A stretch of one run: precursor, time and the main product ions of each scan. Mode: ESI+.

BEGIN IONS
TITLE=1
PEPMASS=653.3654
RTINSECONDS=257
619.2933 999
636.4448 229
400.3795 113
589.2847 99
447.1678 79
636.3127 52
636.3391 28
563.2280 27
391.1051 22
533.2241 21
353.1938 15
59.0623 14
383.3500 13
400.2550 12
417.2161 11
383.1942 10
END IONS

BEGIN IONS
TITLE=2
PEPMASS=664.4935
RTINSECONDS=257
653.3397 999
619.2957 619
664.4948 156
636.4478 153
447.1693 123
653.5260 87
589.2818 80
636.3199 60
400.3790 57
88.1118 41
353.1830 28
391.1050 25
383.2038 25
563.2259 19
593.3923 13
413.2583 12
653.6328 12
533.2153 11
400.2734 10
301.1365 10
END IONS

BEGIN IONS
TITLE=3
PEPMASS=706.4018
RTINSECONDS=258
653.3378 999
619.2968 603
664.4899 513
636.4496 139
653.4179 103
447.1729 101
664.4320 85
636.3214 70
391.1120 56
428.2926 49
589.2851 46
636.4727 44
88.1117 41
653.5128 40
353.1835 37
413.2598 35
653.2496 33
589.2729 30
664.5772 30
664.3506 24
563.2445 24
316.1872 24
END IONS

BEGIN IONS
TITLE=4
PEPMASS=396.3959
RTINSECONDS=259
326.3426 999
309.2279 273
59.0620 193
284.2960 61
396.3932 55
285.1735 45
175.1322 36
101.0590 35
326.2611 21
379.2322 21
173.0409 20
326.2827 18
326.2417 15
303.1801 15
326.1735 14
225.1390 14
326.2139 14
118.1215 12
217.1482 12
183.1005 11
326.1958 11
END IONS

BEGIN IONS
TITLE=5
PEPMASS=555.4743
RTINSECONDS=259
326.3436 999
416.3245 472
343.2313 358
287.1675 295
416.2921 261
396.2674 247
135.0803 241
555.4706 203
309.2268 190
396.2478 184
191.1432 177
416.2638 143
379.2331 134
399.3452 128
396.3874 123
193.1182 96
59.0626 78
249.1836 67
351.2413 65
416.2253 60
284.2979 56
399.3655 55
END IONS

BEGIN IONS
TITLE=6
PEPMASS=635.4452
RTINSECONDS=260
635.4447 999
628.4966 874
611.4301 510
628.4504 273
326.3427 247
59.0627 225
555.3975 141
343.2258 140
416.3140 140
628.3976 132
453.3546 132
611.4905 123
555.4375 112
177.0894 98
350.3485 97
416.2680 89
396.2524 81
555.4730 77
628.5501 73
485.3519 66
396.2700 65
453.3832 64
END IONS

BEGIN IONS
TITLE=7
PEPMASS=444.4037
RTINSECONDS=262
444.4007 999
312.3262 825
405.3152 359
427.3771 161
311.2946 133
174.1481 103
149.0228 99
239.2356 91
59.0618 88
203.1302 55
405.2393 48
409.3780 37
153.1283 36
156.1390 34
427.3378 29
135.1181 28
405.1844 27
405.3819 25
171.1370 25
261.1457 23
377.3398 21
312.2038 19
END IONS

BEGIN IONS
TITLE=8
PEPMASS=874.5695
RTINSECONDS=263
444.4034 999
874.5711 378
312.3248 257
427.3780 178
311.2929 127
405.3014 97
444.3370 92
239.2365 69
174.1471 64
444.2626 50
427.3181 49
203.1258 43
427.4058 41
377.3431 30
856.5513 28
409.3935 28
409.3656 26
405.3377 25
59.0630 25
156.1399 21
391.3620 21
171.1335 19
END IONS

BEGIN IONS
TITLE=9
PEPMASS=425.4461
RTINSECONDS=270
360.3248 999
338.3454 348
419.3162 309
149.0232 302
88.1124 150
419.1714 69
293.1728 54
275.1632 53
321.3159 41
163.0757 32
419.3690 31
240.1460 28
167.0327 27
419.2160 21
239.1510 20
360.3801 19
419.2367 18
59.0624 18
301.1431 18
360.1996 16
343.1493 15
407.3843 14
END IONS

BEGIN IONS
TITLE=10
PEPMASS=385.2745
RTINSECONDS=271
385.2766 999
59.0618 346
368.2730 319
117.0712 294
59.0511 146
131.0844 139
368.3092 133
133.0955 120
67.0561 96
215.1895 81
173.0882 73
129.0540 63
115.0571 59
161.1310 53
143.0858 50
57.0323 42
155.0874 34
135.1188 32
81.0741 25
79.0509 25
57.0419 21
91.0602 20
END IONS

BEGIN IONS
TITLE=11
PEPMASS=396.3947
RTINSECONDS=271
59.0625 999
385.2710 398
396.3923 107
368.2730 90
385.1866 63
133.0652 56
385.3284 47
379.3570 38
101.0603 36
131.0839 33
171.1148 25
121.0979 25
115.0745 24
325.1648 23
129.0726 22
145.1006 21
175.1330 21
118.1226 19
385.3459 19
385.3654 19
301.1404 17
159.1146 12
END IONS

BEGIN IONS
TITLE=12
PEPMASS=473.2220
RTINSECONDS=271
417.1593 999
473.2234 497
467.2446 148
147.0198 106
361.0972 99
165.0303 73
229.0018 44
305.0332 39
147.1164 39
210.9902 30
385.2737 26
467.3531 22
361.1935 21
159.0193 15
117.0088 13
225.0675 11
END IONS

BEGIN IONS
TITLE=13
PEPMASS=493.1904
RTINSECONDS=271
417.1586 999
493.1880 481
473.2223 447
223.0498 112
361.0966 102
147.0199 84
165.0304 81
467.2448 79
305.0355 59
147.1151 57
229.0016 47
241.0608 46
159.0803 35
361.1917 30
210.9904 30
287.0247 29
102.1281 27
473.3170 26
159.0200 24
305.1269 18
225.0655 18
417.2535 17
END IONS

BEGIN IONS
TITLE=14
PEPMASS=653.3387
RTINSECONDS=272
621.3103 999
638.3356 200
653.3326 110
377.0898 49
417.1616 40
493.1843 36
321.0285 26
473.2191 21
447.1656 14
223.0497 14
END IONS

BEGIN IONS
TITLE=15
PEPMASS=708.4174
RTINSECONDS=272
679.3637 999
708.4161 514
621.3127 285
88.1123 94
653.3362 72
638.3370 49
184.0728 23
679.5016 17
623.3881 10
END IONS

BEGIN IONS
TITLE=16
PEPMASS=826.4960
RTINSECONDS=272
679.3629 999
826.4971 963
708.4124 844
708.4904 480
621.3106 244
184.0727 47
653.3438 38
690.4919 36
638.3337 35
391.2802 23
608.3237 20
679.5134 10
END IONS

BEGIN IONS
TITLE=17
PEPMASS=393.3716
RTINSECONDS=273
149.0216 999
150.0254 845
151.0265 472
167.0356 127
168.0374 114
109.1008 114
121.0258 62
169.0353 60
281.1617 55
280.1708 41
71.0859 41
57.0706 41
393.3667 35
67.0541 23
113.1366 20
88.1171 19
114.1326 19
267.2664 18
58.0749 17
72.0877 17
122.0386 17
361.3184 14
END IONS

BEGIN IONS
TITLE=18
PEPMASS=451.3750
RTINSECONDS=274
417.1585 999
451.3724 911
429.2463 230
411.3918 158
444.4059 137
59.0621 109
427.2530 82
361.0920 70
393.3678 67
279.1151 63
229.0020 53
429.3788 42
427.3046 29
427.3683 29
174.1475 26
427.3554 24
412.3752 21
271.2035 20
60.0833 20
427.3962 20
444.3421 19
429.3360 19
END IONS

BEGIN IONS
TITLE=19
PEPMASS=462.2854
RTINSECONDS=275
451.3757 999
427.2521 712
417.1596 687
429.2532 191
444.3983 130
411.3879 72
229.0006 68
393.3789 65
427.3844 54
213.0019 49
411.3673 45
361.1012 42
444.2888 36
409.3670 34
451.2607 29
427.3600 28
178.9973 25
311.2926 24
444.2231 23
281.0694 23
267.2644 23
71.0587 21
END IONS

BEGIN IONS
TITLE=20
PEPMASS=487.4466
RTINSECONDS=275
427.2520 999
451.3741 816
417.1573 500
429.2389 180
444.4013 136
411.3846 90
59.0622 87
229.0029 77
214.9877 73
232.9972 70
393.3738 68
462.3787 67
417.1933 64
444.3630 59
361.0952 57
335.1767 51
265.0780 49
297.0627 48
247.0159 43
197.0146 42
487.4536 37
462.4131 36
END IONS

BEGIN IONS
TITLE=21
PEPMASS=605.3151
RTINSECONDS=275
605.3110 999
427.2534 623
451.3812 495
417.1592 349
247.0118 67
487.4494 63
444.4078 58
411.3871 57
429.2392 57
228.9960 49
444.3866 45
281.0690 42
232.9904 40
487.3669 39
462.3056 38
487.3170 37
451.2852 36
462.4014 31
393.3666 31
487.4069 29
269.1255 29
265.0757 26
END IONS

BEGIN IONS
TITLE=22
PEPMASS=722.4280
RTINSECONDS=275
643.2927 999
722.4286 930
621.3063 259
102.1271 236
663.3671 70
509.1853 51
565.2504 38
605.3156 23
626.4073 21
453.1167 18
663.4584 17
101.1059 16
END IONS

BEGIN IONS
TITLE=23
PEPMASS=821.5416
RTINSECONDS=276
722.4302 999
643.2900 719
621.3120 235
821.5331 39
509.1904 36
663.3514 33
565.2458 20
643.4321 17
663.4244 15
786.5193 15
605.3160 14
453.1316 13
663.2698 11
626.4251 10
END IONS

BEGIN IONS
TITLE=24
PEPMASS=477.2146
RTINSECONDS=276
417.1606 999
335.1775 243
361.0974 188
279.1145 142
419.1659 108
441.2967 92
271.2070 72
223.0529 67
305.0330 58
475.2314 54
215.1420 45
418.1635 41
147.1164 22
475.3115 21
229.0019 21
213.1611 19
243.1734 17
363.1059 16
59.0627 16
159.0810 16
475.2521 15
147.0200 14
END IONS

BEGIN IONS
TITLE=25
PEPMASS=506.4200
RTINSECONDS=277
417.1605 999
473.3185 519
361.1945 286
335.1772 253
417.2570 183
361.0978 150
419.1738 105
305.1285 100
271.2075 93
279.1125 90
305.0350 86
475.2236 77
441.3029 73
215.1428 66
223.0512 50
477.2242 39
88.1123 36
477.3699 34
249.0726 30
477.4196 28
241.0623 28
490.3368 26
END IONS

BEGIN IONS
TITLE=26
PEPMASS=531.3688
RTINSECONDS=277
417.1596 999
473.3203 512
361.1924 311
417.2576 222
335.1795 210
361.0897 164
305.1317 98
419.1779 95
59.0627 89
531.3620 81
271.2127 81
305.0345 81
441.3093 70
279.1115 62
419.1560 58
227.1982 55
475.2261 51
279.1199 47
223.0514 46
433.1574 44
490.3119 42
489.2151 39
END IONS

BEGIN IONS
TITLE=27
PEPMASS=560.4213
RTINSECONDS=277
417.1587 999
473.3229 535
531.3728 285
361.1924 252
335.1791 237
417.2592 236
361.0961 209
560.4280 196
305.0398 131
279.1133 112
475.2207 112
271.2047 110
305.1312 110
441.2978 108
477.3833 80
506.4353 70
490.2849 65
88.1117 65
249.0658 64
490.3347 61
490.4021 61
525.4542 59
END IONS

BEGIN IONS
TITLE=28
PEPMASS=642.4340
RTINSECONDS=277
625.3246 999
417.1599 296
473.3253 125
625.4127 114
569.2642 107
560.4250 99
361.1961 97
417.2506 92
531.3743 85
119.0860 80
513.2026 78
335.1755 75
361.1004 69
473.3050 65
512.1949 45
419.1620 44
568.2682 44
624.3207 41
441.3061 37
336.1866 36
279.1205 33
271.2041 31
END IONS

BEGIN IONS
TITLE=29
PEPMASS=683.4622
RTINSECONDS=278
659.2689 999
623.3175 832
625.3264 199
567.2533 171
511.1939 164
622.3147 120
510.1917 120
566.2512 60
621.3173 33
336.1812 33
455.1328 31
337.1812 28
335.1786 27
509.1851 25
454.1270 24
417.1582 24
280.1162 22
279.1154 22
272.2101 20
569.2622 20
513.1968 18
625.4166 17
END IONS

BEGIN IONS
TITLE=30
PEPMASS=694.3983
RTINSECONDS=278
694.3989 999
623.3198 839
659.2714 546
579.5338 395
511.1910 281
567.2509 258
510.1884 210
74.0974 164
622.3159 138
625.3243 99
566.2513 72
454.1281 55
509.1909 53
336.1814 45
683.3784 45
455.1287 43
621.3148 32
280.1195 31
279.1148 29
223.0494 27
335.1791 27
337.1841 27
END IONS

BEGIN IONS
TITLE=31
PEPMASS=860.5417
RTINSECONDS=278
694.4012 999
579.5345 556
623.3164 541
659.2689 259
385.2746 173
361.2729 150
511.1926 121
567.2557 104
510.1934 83
622.3195 81
694.5450 69
860.5361 55
621.3113 44
843.5211 42
683.3807 40
566.2587 39
625.3190 35
336.1832 23
825.5124 23
625.3445 22
509.1885 21
454.1322 18
END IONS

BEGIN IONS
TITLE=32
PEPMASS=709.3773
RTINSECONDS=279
695.5048 999
88.1130 598
89.1159 142
580.5416 133
621.3134 88
695.3907 70
89.0713 28
END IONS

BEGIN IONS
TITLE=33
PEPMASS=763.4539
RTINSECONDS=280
709.4169 999
143.1537 246
143.1165 111
695.5104 83
736.4429 67
749.4109 61
621.3109 28
763.4623 28
129.1012 27
736.3999 18
184.0701 17
731.4246 17
749.4692 16
731.3964 16
695.3964 15
643.3104 14
749.3748 14
749.5598 14
736.5636 14
142.1334 13
END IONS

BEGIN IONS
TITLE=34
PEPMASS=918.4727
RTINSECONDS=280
621.3123 999
638.3354 426
918.4666 412
709.4174 235
503.1821 161
817.5471 84
565.2502 83
831.4259 72
509.1865 66
623.3139 56
622.3187 40
695.5098 25
639.3418 20
916.4849 19
223.9751 19
335.1762 18
763.4470 16
640.3358 14
736.4480 12
749.3931 11
521.1913 10
271.2048 10
END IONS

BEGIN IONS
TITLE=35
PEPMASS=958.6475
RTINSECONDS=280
621.3112 999
918.4667 470
958.6459 264
638.3341 247
503.1833 232
709.4180 127
565.2449 94
831.4306 71
623.3192 68
622.3136 65
509.1847 55
817.5458 36
338.3392 26
223.9735 23
916.4902 23
335.1775 19
640.3497 18
639.3501 16
736.4500 14
817.5764 13
695.5048 11
271.2064 10
END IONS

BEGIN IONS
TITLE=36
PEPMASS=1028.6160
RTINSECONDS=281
621.3103 999
638.3366 344
918.4606 120
958.6479 91
565.2457 83
1028.6151 79
509.1843 44
503.1876 44
709.4227 28
391.2846 18
831.4218 17
335.1768 15
623.3202 13
622.3116 12
817.5518 12
END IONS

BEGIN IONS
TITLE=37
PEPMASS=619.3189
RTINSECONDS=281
565.2480 999
509.1863 994
453.1190 333
223.0507 290
279.1140 139
397.0623 77
271.2049 58
335.1794 52
241.0629 50
215.1399 35
297.1270 30
159.0804 20
377.0924 17
205.0375 14
175.0157 12
187.0271 11
END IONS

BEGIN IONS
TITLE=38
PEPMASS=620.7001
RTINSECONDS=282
509.1866 999
565.2497 697
453.1244 304
223.0521 197
335.1779 183
279.1154 178
271.2061 128
433.1554 70
397.0597 66
215.1429 54
297.1247 30
241.0625 30
243.1750 21
241.1949 20
377.0937 19
213.1640 18
159.0799 17
321.0293 14
193.0410 12
147.1170 11
205.0407 11
175.0154 10
END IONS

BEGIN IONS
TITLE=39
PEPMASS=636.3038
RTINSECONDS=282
621.3121 999
509.1864 538
453.1209 259
565.2498 212
223.0513 149
279.1149 103
433.1536 63
335.1785 59
271.2040 53
397.0623 52
241.0633 27
215.1434 26
321.0310 12
244.9961 10
END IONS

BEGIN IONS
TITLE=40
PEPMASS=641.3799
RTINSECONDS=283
624.3207 999
568.2583 138
512.1957 132
509.1865 120
511.1930 92
621.3122 78
453.1241 66
567.2559 47
623.3148 37
565.2495 35
279.1144 34
223.0515 32
455.1285 28
456.1315 26
335.1784 22
510.1908 21
271.2057 21
397.0615 19
337.1834 17
336.1809 16
433.1570 15
280.1190 14
END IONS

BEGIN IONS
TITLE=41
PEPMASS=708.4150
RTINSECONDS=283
708.4153 999
88.1130 149
679.3666 115
706.1552 19
END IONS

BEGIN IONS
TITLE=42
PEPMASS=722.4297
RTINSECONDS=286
722.4310 999
621.3124 238
643.2949 182
102.1283 145
509.1873 17
565.2477 14
101.1077 10
720.1317 7
END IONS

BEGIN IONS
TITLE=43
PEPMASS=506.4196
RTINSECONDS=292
149.0225 999
419.3167 794
275.1639 183
88.1123 179
293.1751 121
506.4176 78
167.0341 36
418.0158 12
328.2942 11
489.3184 10
END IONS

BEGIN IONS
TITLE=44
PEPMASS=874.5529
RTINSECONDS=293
874.5640 999
597.4879 807
671.5004 737
856.5123 696
857.5179 168
419.3161 68
313.2729 44
385.2720 40
506.4184 25
59.0624 21
871.7755 8
END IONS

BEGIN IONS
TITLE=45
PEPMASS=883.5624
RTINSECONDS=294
698.5219 999
697.5201 225
696.5099 10
END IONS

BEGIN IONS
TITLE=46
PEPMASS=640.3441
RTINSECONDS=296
592.4516 999
623.3170 980
640.3414 186
567.2543 118
511.1920 93
510.1851 46
458.4231 38
566.2523 33
622.3188 23
455.1271 18
454.1255 13
534.3568 12
336.1794 11
END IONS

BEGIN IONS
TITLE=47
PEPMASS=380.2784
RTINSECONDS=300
354.3732 999
102.1264 706
301.1389 318
366.2618 268
284.2949 129
366.3855 57
366.3430 52
366.3664 51
366.1999 42
279.0973 38
354.2508 36
149.0247 35
313.1375 34
337.2314 33
251.0518 33
60.0812 30
317.1107 27
205.0880 22
317.1966 17
366.2160 17
279.1540 15
363.3196 15
END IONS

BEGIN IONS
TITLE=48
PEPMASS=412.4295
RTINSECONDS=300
354.3727 999
301.1393 336
59.0616 256
395.3846 232
366.2574 232
284.2925 132
395.2665 126
380.2716 72
366.3685 67
337.2255 65
395.2495 56
175.1301 50
279.0854 46
380.2372 46
203.1245 44
380.2140 42
412.4323 41
251.0453 41
395.3493 40
317.1181 39
366.2143 39
363.3130 35
END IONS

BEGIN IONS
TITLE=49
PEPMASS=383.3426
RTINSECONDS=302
352.3571 999
301.1411 257
352.2391 61
352.2639 33
335.2716 19
365.3238 14
352.1831 14
149.1344 12
325.2922 11
END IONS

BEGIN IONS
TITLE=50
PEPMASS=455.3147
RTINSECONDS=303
455.3114 999
383.3293 337
429.2389 231
352.3549 161
414.2731 154
445.2652 141
445.3936 106
301.1415 90
445.3596 81
429.3654 41
59.0638 38
445.3122 37
427.3624 36
429.2864 26
428.3691 25
429.3351 22
429.3171 21
428.3864 18
177.1317 16
383.3680 15
302.1457 15
413.2594 15
END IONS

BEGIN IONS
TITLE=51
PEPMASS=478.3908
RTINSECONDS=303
88.1129 999
455.3149 436
478.3895 350
383.3317 85
414.2714 63
429.2415 62
352.3555 33
301.1427 23
445.3640 18
445.2469 18
418.1704 17
455.2476 16
59.0626 15
429.3676 13
445.2790 13
445.3859 12
END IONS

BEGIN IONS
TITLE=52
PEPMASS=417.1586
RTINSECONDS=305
340.3577 999
149.0228 137
417.1593 110
337.2104 47
147.1163 21
340.2643 16
340.2253 15
398.4023 15
223.0534 14
279.1158 13
339.2801 12
END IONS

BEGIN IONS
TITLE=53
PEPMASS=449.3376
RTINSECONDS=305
59.0626 999
340.3550 526
449.3407 306
417.1592 98
337.2115 37
149.0213 25
417.2474 25
279.1031 11
END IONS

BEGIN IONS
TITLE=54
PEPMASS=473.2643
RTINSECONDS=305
449.3427 999
340.3580 990
473.2676 263
417.1617 226
59.0618 186
337.2129 69
417.2538 62
340.3041 40
399.3270 33
149.0238 31
449.2860 31
449.3934 27
447.8997 22
223.0608 22
417.3612 17
371.2299 16
339.2801 15
337.1221 15
215.1400 15
301.1341 14
88.1145 14
456.3372 13
END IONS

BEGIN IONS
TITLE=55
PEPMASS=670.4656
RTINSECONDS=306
301.1422 999
449.3395 413
340.3589 322
579.5398 168
473.2613 119
579.2885 92
119.0852 89
579.4647 84
653.4493 82
417.1590 81
579.3248 74
653.4851 71
579.3773 58
501.3641 43
337.1983 36
385.2964 35
239.2359 31
519.3807 29
653.4099 27
340.2089 22
135.0806 22
59.0611 21
END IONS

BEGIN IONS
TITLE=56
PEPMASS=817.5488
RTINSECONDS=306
817.5566 999
688.3981 629
675.5457 337
632.3280 322
301.1409 209
184.0732 194
744.4597 179
576.2704 157
219.1752 155
449.3405 153
163.1100 113
653.4557 70
340.3578 67
800.5353 61
675.4532 52
519.3701 44
473.2639 35
470.2343 33
579.5347 31
579.4315 27
579.3583 27
653.4911 24
END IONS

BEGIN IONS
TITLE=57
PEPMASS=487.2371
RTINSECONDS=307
353.3570 999
417.1582 654
487.2373 358
147.0211 126
165.0322 109
353.2645 101
353.1742 80
59.0635 69
361.0982 41
229.0098 39
97.0785 33
353.2285 30
305.0429 25
147.1125 25
336.2447 20
336.2868 20
271.1222 18
387.1542 16
353.3030 15
88.1131 15
343.0793 15
117.0092 14
END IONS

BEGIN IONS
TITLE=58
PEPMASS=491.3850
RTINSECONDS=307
59.0630 999
417.1648 718
491.3889 600
353.3598 560
487.2439 514
487.3427 186
474.3074 117
353.2721 93
147.0197 83
165.0295 76
487.2957 74
353.1814 73
361.0988 63
487.3806 50
487.4084 49
305.0309 48
353.2328 42
147.1174 38
357.3053 34
101.1061 34
487.4267 33
418.2522 33
END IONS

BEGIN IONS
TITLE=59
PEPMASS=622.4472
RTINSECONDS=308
491.3874 999
622.4410 828
605.4258 687
417.1597 603
119.0848 489
353.3622 424
510.1892 306
487.2359 296
605.3088 295
566.2562 204
454.1308 116
336.1797 116
223.0555 104
487.4262 101
491.3293 93
279.1121 92
491.4469 92
474.3080 90
491.3018 84
487.3473 84
59.0631 81
335.1859 81
END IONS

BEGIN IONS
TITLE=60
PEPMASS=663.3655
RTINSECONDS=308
622.3134 999
622.4566 498
605.4200 396
491.3953 249
510.1935 219
663.3621 210
605.3169 187
417.1572 148
566.2548 114
487.2422 92
509.1917 91
353.3570 90
59.0621 89
622.3851 73
493.1908 65
223.0505 56
549.2558 50
491.4280 46
336.1857 43
335.1750 41
622.5812 37
454.1311 36
END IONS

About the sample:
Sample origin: Mus musculus
Run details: genotype: ABCA1/ABCG1 double knockout, macrophage specific (LysM Cre); method: QTOF positive mode; material: retinal tissue; sex: female; time: 1 year old
Study: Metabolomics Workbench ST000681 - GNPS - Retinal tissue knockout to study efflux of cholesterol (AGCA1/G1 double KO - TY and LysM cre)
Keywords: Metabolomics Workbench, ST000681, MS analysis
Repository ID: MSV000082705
